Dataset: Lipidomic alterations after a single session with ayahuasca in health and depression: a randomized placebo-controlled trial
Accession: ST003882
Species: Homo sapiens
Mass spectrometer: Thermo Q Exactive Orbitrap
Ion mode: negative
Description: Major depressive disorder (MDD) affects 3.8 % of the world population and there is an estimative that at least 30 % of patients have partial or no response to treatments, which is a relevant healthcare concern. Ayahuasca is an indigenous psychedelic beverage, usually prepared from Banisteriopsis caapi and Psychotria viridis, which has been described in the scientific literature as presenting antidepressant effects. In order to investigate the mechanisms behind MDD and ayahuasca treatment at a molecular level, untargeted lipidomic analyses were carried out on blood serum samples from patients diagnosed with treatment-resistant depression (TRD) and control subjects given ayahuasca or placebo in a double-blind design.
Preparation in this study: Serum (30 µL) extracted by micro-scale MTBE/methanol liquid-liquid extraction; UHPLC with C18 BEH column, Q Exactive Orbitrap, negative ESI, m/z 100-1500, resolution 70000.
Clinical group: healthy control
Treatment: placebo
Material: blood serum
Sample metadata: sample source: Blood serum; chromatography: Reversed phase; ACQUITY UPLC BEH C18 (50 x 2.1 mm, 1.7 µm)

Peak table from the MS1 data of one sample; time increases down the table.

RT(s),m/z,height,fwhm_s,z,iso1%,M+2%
116,366.9933,7.5e4,6,-,-,-
116,396.8762,1.9e5,11,-,-,-
116,300.0095,1.0e5,22,-,-,-
116,419.9131,9.5e4,7,-,-,-
116,382.0125,8.8e4,5,-,-,-
116,474.9078,8.6e4,19,-,-,-
116,322.9485,7.6e4,4,-,-,-
116,401.2177,7.2e4,35,-,-,-
117,197.9631,3.1e5,10,-,-,-
117,255.1239,7.4e4,42,-,-,-
118,144.0277,2.5e5,13,-,-,-
118,258.0232,7.0e4,16,-,-,-
119,142.9097,1.1e5,5,-,-,-
121,146.9597,1.7e5,9,-,-,-
121,146.9183,8.1e4,32,-,-,-
121,169.1233,7.4e4,27,-,-,-
121,231.1752,7.3e4,8,-,-,-
122,267.2329,7.2e4,8,-,-,-
124,410.1621,7.3e4,13,-,-,-
125,147.0133,7.6e4,45,-,-,-
127,146.9601,1.8e5,16,-,-,-
128,140.9719,1.5e5,15,-,-,-
128,301.0775,7.4e4,10,-,-,-
128,231.0872,7.3e4,21,-,-,-
128,274.9717,4.6e5,88,-,-,-
128,394.9027,7.9e4,14,-,-,-
129,309.2048,9.6e4,4,-,-,-
129,116.0798,8.5e4,7,-,-,-
132,396.1459,7.9e4,16,-,-,-
133,467.3126,1.8e5,9,-,-,-
134,392.9064,3.9e5,152,-,-,-
134,233.9782,1.4e5,135,-,-,-
134,412.8242,7.4e4,24,-,-,-
135,141.0113,3.0e5,14,-,-,-
135,172.9499,1.0e5,43,-,-,-
135,318.0366,9.2e4,24,-,-,-
136,249.1495,8.1e4,70,-,-,-
136,352.9485,1.3e5,87,-,-,-
136,144.0277,1.2e5,14,-,-,-
136,352.9383,8.4e4,33,-,-,-
137,270.9351,1.4e5,17,-,-,-
137,300.9120,9.1e4,126,-,-,-
137,142.9751,7.7e4,53,-,-,-
137,357.9745,7.3e4,23,-,-,-
137,470.2855,7.2e4,4,-,-,-
138,330.9559,1.7e5,105,-,-,-
138,330.9016,1.4e5,14,-,-,-
138,430.8607,9.3e4,11,-,-,-
142,187.1339,8.1e4,90,-,-,-
143,225.1132,7.1e4,67,-,-,-
144,146.9599,1.5e5,35,-,-,-
145,141.0266,9.1e4,18,-,-,-
145,350.8500,8.8e4,51,-,-,-
145,335.2203,8.6e4,6,-,-,-
145,145.0869,7.9e4,27,-,-,-
145,471.8822,7.2e4,4,-,-,-
146,141.0111,2.8e5,13,-,-,-
146,382.9148,7.1e4,10,-,-,-
147,375.8938,2.0e5,86,-,-,-
147,470.8279,9.4e4,55,-,-,-
147,131.0349,7.6e4,76,-,-,-
148,234.9287,1.2e5,103,-,-,-
148,534.8202,9.7e4,37,-,-,-
151,140.9723,1.5e5,14,-,-,-
151,194.9058,1.3e5,61,-,-,-
151,172.9655,1.0e5,71,-,-,-
151,175.0975,8.4e4,58,-,-,-
151,116.0798,8.2e4,50,-,-,-
153,299.1498,7.5e4,38,-,-,-
153,431.8349,7.1e4,49,-,-,-
154,467.3117,2.0e5,5,-,-,-
154,654.8077,1.4e5,10,-,-,-
155,173.0454,1.0e5,47,-,-,-
155,452.8726,8.0e4,21,-,-,-
155,275.9712,7.0e4,20,-,-,-
157,155.1077,7.9e4,51,-,-,-
161,397.9310,7.7e4,36,-,-,-
161,229.1443,7.4e4,101,-,-,-
162,141.0611,1.5e5,10,-,-,-
163,372.8650,1.9e5,70,-,-,-
163,494.8279,1.3e5,58,-,-,-
164,628.7459,8.4e4,46,-,-,-
165,572.8053,1.4e5,53,-,-,-
165,144.0278,1.1e5,33,-,-,-
165,294.8882,3.2e5,85,-,-,-
165,205.1597,3.2e5,5,-,-,-
165,508.8125,1.6e5,70,-,-,-
165,435.8608,1.5e5,77,-,-,-
165,117.0194,8.7e4,69,-,-,-
165,141.0260,7.8e4,10,-,-,-
166,140.9721,1.4e5,35,-,-,-
166,125.9000,9.6e4,64,-,-,-
166,136.9359,8.8e4,16,-,-,-
166,163.0400,8.2e4,77,-,-,-
167,311.9015,4.4e5,141,-,-,-
167,238.9941,7.4e4,20,-,-,-
169,332.8838,1.5e5,67,-,-,-
170,371.8681,2.4e5,117,-,-,-
170,141.0626,1.2e5,8,-,-,-
171,312.8988,3.3e5,124,-,-,-
171,235.9209,9.6e4,77,-,-,-
171,327.1805,8.0e4,101,-,-,-
171,410.1620,7.8e4,67,-,-,-
172,293.9453,1.2e5,88,-,-,-
172,334.9927,1.0e5,76,-,-,-
172,125.9002,9.1e4,14,-,-,-
172,147.0130,7.2e4,33,-,-,-
173,293.8910,4.3e5,137,1,10,-
173,146.9603,1.7e5,23,-,-,-
173,436.8581,9.5e4,28,-,-,-
173,394.9031,7.5e4,26,-,-,-
173,430.8354,2.5e5,77,-,-,-
173,294.9425,9.5e4,81,-,-,-
174,361.2359,3.0e5,8,1,23,-
174,467.3112,2.0e5,6,-,-,-
174,512.8383,1.4e5,70,-,-,-
174,245.1029,7.2e4,23,-,-,-
175,141.0111,3.1e5,24,-,-,-
175,375.2206,2.7e5,7,1,39,-
176,129.0194,9.7e4,75,-,-,-
176,351.2206,7.8e4,17,-,-,-
176,146.9739,7.5e4,43,-,-,-
176,172.9502,9.3e4,55,-,-,-
177,227.0924,7.1e4,21,-,-,-
178,448.8460,1.3e5,59,-,-,-
178,290.8834,7.4e4,30,-,-,-
179,274.8793,8.6e4,56,-,-,-
179,550.7687,8.3e4,87,-,-,-
179,172.9515,7.6e4,25,-,-,-
179,389.1818,7.2e4,13,-,-,-
181,314.8733,1.1e5,60,-,-,-
182,186.1135,8.9e4,103,-,-,-
182,286.9508,7.7e4,69,-,-,-
182,215.1652,7.3e4,7,-,-,-
182,313.1652,8.6e4,50,-,-,-
183,352.8569,9.2e4,70,-,-,-
185,290.9059,1.1e5,28,-,-,-
185,329.2486,1.1e5,10,-,-,-
185,367.8856,7.9e4,28,-,-,-
185,149.0094,7.3e4,12,-,-,-
187,165.0192,7.3e4,75,-,-,-
188,818.5824,7.5e4,24,-,-,-
189,347.1712,1.8e5,4,-,-,-
189,141.0618,1.4e5,24,-,-,-
189,241.1808,9.0e4,95,-,-,-
189,217.0897,8.8e4,7,-,-,-
189,147.0137,8.2e4,54,-,-,-
189,217.1081,7.8e4,67,-,-,-
190,141.0112,2.7e5,12,-,-,-
190,337.1425,1.5e5,4,-,-,-
190,258.9162,7.5e4,21,-,-,-
190,275.9712,7.2e4,30,-,-,-
191,412.8241,8.4e4,36,-,-,-
191,229.0447,7.1e4,82,-,-,-
193,236.9530,1.6e5,94,-,-,-
193,376.9435,9.6e4,30,-,-,-
193,393.9039,2.1e5,50,-,-,-
193,574.9652,7.4e4,13,-,-,-
194,336.8935,1.7e5,31,-,-,-
194,146.9600,1.7e5,29,-,-,-
194,300.0807,9.6e4,13,-,-,-
195,442.8664,1.9e5,115,-,-,-
195,550.8397,9.2e4,34,-,-,-
196,216.9883,1.6e5,7,-,-,-
196,125.9002,1.3e5,8,-,-,-
196,500.2779,1.0e5,5,-,-,-
196,490.8732,9.6e4,68,-,-,-
196,274.8792,7.5e4,5,-,-,-
196,547.8625,1.3e5,53,-,-,-
196,249.1496,7.9e4,40,-,-,-
197,299.1498,8.0e4,44,-,-,-
197,172.1060,7.9e4,13,-,-,-
197,285.2071,7.4e4,46,-,-,-
197,213.1134,7.2e4,21,-,-,-
198,433.9550,1.7e5,119,-,-,-
198,267.2332,1.4e5,10,-,-,-
198,537.3464,9.0e4,64,-,-,-
198,272.9228,7.4e4,9,-,-,-
198,394.9037,7.2e4,8,-,-,-
199,141.0115,2.4e5,14,-,-,-
199,146.9600,1.7e5,20,-,-,-
199,452.2938,8.9e4,30,-,-,-
199,334.8966,3.4e5,156,-,-,-
199,450.8805,7.4e4,7,-,-,-
200,568.9479,1.2e5,30,-,-,-
201,434.9317,1.4e5,37,-,-,-
201,357.9746,7.2e4,11,-,-,-
201,253.1444,7.2e4,18,-,-,-
202,141.0112,2.5e5,30,-,-,-
202,412.8950,2.0e5,7,-,-,-
202,314.9804,1.8e5,106,-,-,-
202,470.8849,1.2e5,91,-,-,-
202,188.9718,8.2e4,72,-,-,-
202,401.2178,7.3e4,58,-,-,-
202,276.9312,1.2e5,23,-,-,-
202,271.9255,9.8e4,27,-,-,-
203,201.0155,9.6e4,4,-,-,-
203,355.0105,9.5e4,18,-,-,-
203,358.9512,8.4e4,19,-,-,-
203,376.9971,7.9e4,12,-,-,-
203,149.0606,7.4e4,13,-,-,-
204,216.9888,2.1e5,34,-,-,-
204,125.9000,1.3e5,28,-,-,-
204,201.0346,1.2e5,4,-,-,-
204,217.0139,4.4e5,48,-,-,-
204,366.8858,3.5e5,125,-,-,-
204,217.0118,3.4e5,47,-,-,-
204,348.8755,2.4e5,117,-,-,-
204,330.9470,1.7e5,29,-,-,-
204,375.1659,9.5e4,10,-,-,-
205,216.9189,2.1e5,14,-,-,-
205,532.9814,2.0e5,23,-,-,-
205,157.0355,1.6e5,16,-,-,-
205,216.9850,1.3e5,6,-,-,-
205,159.0148,1.0e5,42,-,-,-
205,353.9294,8.6e4,23,-,-,-
205,217.0236,8.0e4,6,-,-,-
206,390.9137,2.6e5,67,-,-,-
206,216.9152,1.6e5,11,-,-,-
206,270.8985,1.5e5,69,-,-,-
206,222.9764,1.5e5,23,-,-,-
206,392.8925,1.3e5,18,-,-,-
206,279.0391,1.1e5,18,-,-,-
206,468.8364,8.8e4,15,-,-,-
206,194.9817,8.6e4,31,-,-,-
206,523.0207,8.2e4,11,-,-,-
206,477.9861,7.7e4,18,-,-,-
206,231.0871,7.5e4,4,-,-,-
206,274.9621,7.4e4,38,-,-,-
207,394.9811,4.5e5,20,1,27,31
207,343.0369,3.7e5,17,-,-,-
207,314.9156,3.5e5,20,1,23,-
207,360.9766,3.1e5,45,-,-,-
207,330.8926,3.0e5,50,-,-,-
207,209.9341,2.6e5,169,-,-,-
207,176.9809,1.8e5,20,-,-,-
207,336.9516,1.5e5,24,-,-,-
207,320.9925,1.1e5,12,-,-,-
207,248.0797,1.0e5,10,-,-,-
207,189.9795,8.7e4,26,-,-,-
207,329.1605,8.5e4,80,-,-,-
207,431.8347,8.2e4,12,-,-,-
207,492.9613,7.9e4,22,-,-,-
207,174.9923,3.4e5,45,-,-,-
207,400.9981,2.8e5,39,1,33,26
207,344.9987,2.4e5,19,-,-,-
207,269.0131,2.2e5,16,-,-,-
207,517.0036,2.2e5,17,-,-,-
207,442.9795,1.4e5,11,-,-,-
207,378.9849,1.4e5,26,-,-,-
207,380.0048,1.3e5,9,-,-,-
207,476.2780,9.3e4,7,-,-,-
207,540.3208,7.3e4,6,-,-,-
208,361.0111,2.9e5,17,-,-,-
208,538.9982,2.2e5,40,-,-,-
208,599.0067,9.2e4,17,-,-,-
209,203.9907,2.1e5,31,-,-,-
209,224.9928,1.7e5,34,-,-,-
209,319.9961,1.2e5,18,-,-,-
209,286.9508,1.0e5,47,-,-,-
209,241.1445,9.8e4,51,-,-,-
209,345.0343,9.1e4,15,-,-,-
209,257.1028,8.1e4,5,-,-,-
209,184.0101,8.0e4,10,-,-,-
209,309.0318,7.1e4,25,-,-,-
210,360.0165,3.9e5,15,-,-,-
210,441.0176,3.5e5,21,1,38,-
210,476.9844,2.8e5,20,-,-,-
210,264.9461,2.1e5,47,-,-,-
210,189.0073,1.5e5,15,-,-,-
210,237.9504,1.3e5,101,-,-,-
210,406.9360,1.1e5,23,-,-,-
210,141.0245,1.1e5,28,-,-,-
210,140.9733,1.1e5,13,-,-,-
210,188.0051,1.0e5,27,-,-,-
210,472.9167,7.5e4,36,-,-,-
210,345.1553,7.3e4,4,-,-,-
210,418.9544,7.1e4,16,-,-,-
210,255.9486,4.3e5,23,-,-,-
210,216.9944,4.0e5,40,-,-,-
210,379.0036,3.4e5,13,-,-,-
210,188.8975,2.6e5,207,-,-,-
210,194.9556,2.4e5,46,-,-,-
210,289.9085,1.8e5,88,-,-,-
210,614.9841,1.8e5,21,-,-,-
210,302.9988,1.4e5,37,-,-,-
210,188.0105,1.1e5,17,-,-,-
210,501.0264,8.1e4,9,-,-,-
210,157.0505,7.9e4,13,-,-,-
210,493.3388,7.3e4,5,-,-,-
211,256.9458,4.3e5,28,-,-,-
211,365.0314,2.1e5,26,-,-,-
211,217.0171,2.1e5,12,-,-,-
211,382.0124,1.8e5,45,-,-,-
211,428.9148,1.7e5,15,-,-,-
211,201.0158,1.5e5,8,-,-,-
211,178.9782,1.1e5,32,-,-,-
212,217.0884,1.9e5,31,-,-,-
212,344.0382,1.2e5,12,-,-,-
212,412.9500,1.2e5,23,-,-,-
212,416.9743,8.5e4,6,-,-,-
212,339.2901,8.4e4,64,-,-,-
213,201.0352,1.5e5,8,-,-,-
213,122.0328,1.1e5,50,-,-,-
213,401.9995,7.5e4,9,-,-,-
213,373.8974,3.7e5,96,-,-,-
213,187.1339,1.1e5,6,-,-,-
213,316.9124,9.2e4,28,-,-,-
213,171.0662,8.5e4,7,-,-,-
213,258.9161,7.7e4,9,-,-,-
213,256.9580,7.4e4,39,-,-,-
214,305.2486,1.8e5,8,-,-,-
214,256.9193,1.7e5,161,-,-,-
214,221.9993,1.4e5,20,-,-,-
214,194.9280,1.1e5,41,-,-,-
214,173.0454,7.9e4,13,-,-,-
214,213.1135,7.8e4,17,-,-,-
215,141.0613,1.3e5,26,-,-,-
215,238.9958,9.4e4,15,-,-,-
215,468.8367,8.4e4,52,-,-,-
215,219.9990,1.4e5,31,-,-,-
215,212.9284,8.2e4,52,-,-,-
215,111.0201,7.8e4,6,-,-,-
216,452.8737,9.0e4,28,-,-,-
216,471.8826,8.3e4,31,-,-,-
216,113.0608,7.7e4,46,-,-,-
216,117.0558,7.4e4,12,-,-,-
216,272.9228,7.1e4,6,-,-,-
217,414.8723,9.4e4,56,-,-,-
217,235.9208,8.2e4,42,-,-,-
219,287.9114,3.9e5,167,-,-,-
219,408.8694,1.7e5,48,-,-,-
219,118.0411,8.3e4,20,-,-,-
219,223.7983,7.6e4,12,-,-,-
220,217.0172,1.4e5,10,-,-,-
220,364.9280,1.3e5,78,-,-,-
220,280.2362,8.6e4,7,-,-,-
221,315.9272,4.1e5,180,-,-,-
221,268.9014,3.0e5,170,-,-,-
221,175.0975,7.5e4,52,-,-,-
221,343.1760,7.2e4,7,-,-,-
221,163.0400,7.1e4,31,-,-,-
221,169.9360,8.6e4,7,-,-,-
222,190.8945,1.8e5,141,-,-,-
222,385.9703,1.8e5,75,-,-,-
222,216.9845,1.0e5,10,-,-,-
223,223.0277,8.0e4,9,-,-,-
223,172.9656,8.0e4,20,-,-,-
223,216.9178,1.4e5,42,-,-,-
224,330.9017,7.8e4,3,-,-,-
226,217.0862,1.4e5,7,-,-,-
226,155.1077,8.8e4,23,-,-,-
226,353.9288,8.0e4,9,-,-,-
226,217.1080,7.4e4,31,-,-,-
227,451.8751,1.8e5,65,-,-,-
227,367.8856,8.2e4,72,-,-,-
227,243.1601,8.2e4,31,-,-,-
227,257.1029,7.9e4,9,-,-,-
227,172.9502,7.7e4,7,-,-,-
228,444.8636,1.1e5,123,-,-,-
228,206.9804,7.4e4,22,-,-,-
229,347.8781,1.0e5,56,-,-,-
229,201.0159,8.2e4,20,-,-,-
229,334.9927,7.7e4,51,-,-,-
229,329.1605,7.0e4,14,-,-,-
230,141.0619,1.3e5,25,-,-,-
230,125.9001,1.2e5,13,-,-,-
230,426.8526,8.3e4,5,-,-,-
231,216.9154,1.3e5,7,-,-,-
231,274.8793,8.3e4,41,-,-,-
232,141.0112,2.6e5,17,-,-,-
232,228.0453,1.2e5,31,-,-,-
232,299.1499,9.2e4,31,-,-,-
232,274.9622,8.2e4,20,-,-,-
232,214.8329,8.2e4,6,3,67,-
232,352.9486,1.3e5,26,-,-,-
232,241.1445,1.1e5,17,-,-,-
232,293.9455,9.1e4,17,-,-,-
232,279.0390,7.8e4,19,-,-,-
232,223.7982,7.3e4,23,-,-,-
232,258.9161,7.2e4,15,-,-,-
232,153.0920,7.2e4,20,-,-,-
233,295.9201,2.2e5,144,1,25,-
233,249.1496,9.8e4,34,-,-,-
233,173.0454,8.6e4,27,-,-,-
233,431.8349,7.4e4,14,-,-,-
234,146.9597,1.5e5,20,-,-,-
234,406.9360,9.7e4,105,-,-,-
234,156.9514,9.3e4,42,-,-,-
234,337.2359,3.8e5,7,1,23,-
234,365.8885,1.9e5,76,-,-,-
234,413.2218,1.8e5,8,-,-,-
234,283.1914,9.5e4,4,-,-,-
234,147.0134,7.8e4,9,-,-,-
235,169.0169,9.3e4,16,-,-,-
235,470.8282,8.6e4,11,-,-,-
235,165.0192,8.0e4,44,-,-,-
236,141.0124,2.4e5,8,-,-,-
236,146.9603,1.5e5,11,-,-,-
236,352.8570,8.2e4,20,-,-,-
